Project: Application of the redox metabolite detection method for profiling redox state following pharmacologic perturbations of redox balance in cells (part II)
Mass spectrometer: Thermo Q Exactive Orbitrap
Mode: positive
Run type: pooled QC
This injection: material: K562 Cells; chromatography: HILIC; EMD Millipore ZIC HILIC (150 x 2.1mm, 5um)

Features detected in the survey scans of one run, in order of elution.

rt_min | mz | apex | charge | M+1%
6.36 | 140.118 | 4.3e4 | - | -
6.36 | 232.119 | 3.7e4 | - | -
6.36 | 416.373 | 3.6e4 | - | -
6.36 | 459.416 | 3.5e4 | - | -
6.36 | 612.181 | 3.3e4 | - | -
6.40 | 159.117 | 1.0e5 | - | -
6.40 | 192.024 | 9.2e4 | - | -
6.40 | 148.060 | 9.1e4 | - | -
6.40 | 170.117 | 6.7e4 | - | -
6.40 | 230.916 | 4.7e4 | - | -
6.40 | 141.102 | 4.5e4 | - | -
6.40 | 233.175 | 4.3e4 | - | -
6.40 | 432.238 | 4.1e4 | - | -
6.40 | 226.159 | 4.0e4 | - | -
6.40 | 179.129 | 3.9e4 | - | -
6.43 | 268.893 | 4.3e4 | - | -
6.43 | 251.046 | 3.3e4 | - | -
6.43 | 209.165 | 2.9e4 | - | -
6.43 | 217.107 | 2.7e4 | - | -
6.47 | 204.087 | 6.1e4 | - | -
6.47 | 185.117 | 3.8e4 | - | -
6.47 | 267.172 | 3.0e4 | - | -
6.51 | 205.118 | 1.6e5 | - | -
6.51 | 465.376 | 6.1e4 | - | -
6.51 | 166.134 | 4.9e4 | - | -
6.51 | 115.964 | 4.8e4 | - | -
6.51 | 137.107 | 4.7e4 | - | -
6.51 | 139.112 | 4.4e4 | - | -
6.51 | 111.055 | 3.7e4 | - | -
6.51 | 709.514 | 3.6e4 | - | -
6.54 | 234.918 | 1.3e5 | - | -
6.54 | 228.098 | 1.3e5 | - | -
6.54 | 205.082 | 7.9e4 | - | -
6.54 | 166.975 | 6.8e4 | - | -
6.54 | 212.105 | 6.2e4 | - | -
6.54 | 170.165 | 4.3e4 | - | -
6.54 | 192.113 | 4.2e4 | - | -
6.54 | 125.096 | 4.2e4 | - | -
6.54 | 98.071 | 4.1e4 | - | -
6.54 | 357.283 | 4.1e4 | - | -
6.54 | 278.202 | 4.1e4 | - | -
6.54 | 73.065 | 3.8e4 | - | -
6.54 | 354.285 | 3.8e4 | - | -
6.54 | 760.217 | 3.2e4 | - | -
6.58 | 270.217 | 8.7e4 | - | -
6.58 | 474.379 | 6.2e4 | - | -
6.58 | 477.152 | 5.8e4 | - | -
6.58 | 128.082 | 5.5e4 | - | -
6.58 | 312.228 | 5.3e4 | - | -
6.58 | 150.103 | 5.2e4 | - | -
6.58 | 140.107 | 4.4e4 | - | -
6.58 | 237.170 | 4.2e4 | - | -
6.58 | 365.207 | 3.8e4 | - | -
6.58 | 215.158 | 3.7e4 | - | -
6.58 | 97.076 | 3.1e4 | - | -
6.61 | 157.061 | 1.0e5 | - | -
6.61 | 168.946 | 7.0e4 | - | -
6.61 | 708.513 | 6.4e4 | - | -
6.61 | 261.145 | 5.9e4 | - | -
6.61 | 274.910 | 5.7e4 | - | -
6.61 | 186.944 | 5.3e4 | - | -
6.61 | 284.206 | 5.0e4 | - | -
6.61 | 235.154 | 4.3e4 | - | -
6.61 | 394.352 | 4.3e4 | - | -
6.61 | 388.254 | 4.1e4 | - | -
6.61 | 306.300 | 3.8e4 | - | -
6.61 | 260.150 | 3.8e4 | - | -
6.61 | 194.129 | 3.7e4 | - | -
6.61 | 224.164 | 3.6e4 | - | -
6.61 | 236.113 | 3.5e4 | - | -
6.61 | 153.127 | 3.1e4 | - | -
6.65 | 144.927 | 1.4e5 | - | -
6.65 | 243.060 | 1.1e5 | - | -
6.65 | 205.104 | 6.5e4 | - | -
6.65 | 191.103 | 6.1e4 | - | -
6.65 | 152.057 | 6.1e4 | - | -
6.65 | 203.139 | 5.6e4 | - | -
6.65 | 171.100 | 4.1e4 | - | -
6.65 | 149.014 | 3.8e4 | - | -
6.65 | 178.986 | 3.7e4 | - | -
6.69 | 148.097 | 1.3e5 | - | -
6.69 | 212.033 | 7.7e4 | - | -
6.69 | 296.052 | 6.1e4 | - | -
6.69 | 112.076 | 5.1e4 | - | -
6.69 | 267.059 | 4.6e4 | - | -
6.69 | 177.055 | 3.7e4 | - | -
6.69 | 168.123 | 3.3e4 | - | -
6.69 | 216.124 | 3.3e4 | - | -
6.69 | 121.966 | 3.3e4 | - | -
6.72 | 265.180 | 6.0e4 | - | -
6.72 | 183.102 | 4.8e4 | - | -
6.72 | 193.108 | 4.0e4 | - | -
6.72 | 157.170 | 3.7e4 | - | -
6.72 | 256.059 | 3.6e4 | - | -
6.72 | 155.082 | 3.0e4 | - | -
6.76 | 182.048 | 8.4e4 | - | -
6.76 | 115.964 | 3.6e4 | - | -
6.76 | 685.201 | 3.2e4 | - | -
6.80 | 90.091 | 6.0e4 | - | -
6.80 | 212.164 | 4.9e4 | - | -
